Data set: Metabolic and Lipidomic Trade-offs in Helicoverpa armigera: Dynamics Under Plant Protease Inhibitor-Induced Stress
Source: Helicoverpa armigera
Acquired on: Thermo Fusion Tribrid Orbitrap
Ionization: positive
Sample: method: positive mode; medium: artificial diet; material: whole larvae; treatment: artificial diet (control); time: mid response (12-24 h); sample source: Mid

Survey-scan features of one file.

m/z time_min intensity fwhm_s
955.5638 8.61 9.9e5 11
962.6685 8.61 4.8e5 7
961.6454 8.61 3.7e5 9
586.5370 8.61 1.4e5 13
774.5233 8.61 9.5e4 26
585.5891 8.61 8.8e4 9
789.5286 8.61 6.2e4 20
1008.5801 8.61 5.0e4 11
688.5158 8.61 4.6e4 39
481.3227 8.61 4.4e4 15
772.5442 8.64 8.0e5 20
429.3700 8.64 2.4e5 11
766.4606 8.64 1.8e5 20
730.4975 8.64 1.7e5 26
898.5389 8.64 1.6e5 22
669.4652 8.64 1.1e5 22
395.3646 8.64 1.0e5 15
766.7030 8.64 1.0e5 9
819.5038 8.64 4.9e4 28
427.2488 8.64 4.7e4 13
826.5907 8.64 4.3e4 37
551.4636 8.67 4.8e5 59
657.4776 8.67 2.5e5 13
580.4305 8.67 1.1e5 17
511.4884 8.67 8.3e4 26
715.5059 8.67 6.5e4 31
803.5843 8.67 6.5e4 26
605.4607 8.67 5.0e4 15
725.5633 8.67 4.5e4 15
780.5106 8.67 4.3e4 24
874.5390 8.71 5.8e5 17
651.5155 8.71 2.4e5 20
431.1935 8.71 1.9e5 15
393.3700 8.71 7.7e4 17
597.4842 8.71 5.9e4 30
767.5167 8.71 5.7e4 28
778.4953 8.71 4.8e4 24
756.5130 8.74 6.2e5 20
647.5084 8.74 4.8e5 17
768.5084 8.74 3.5e5 11
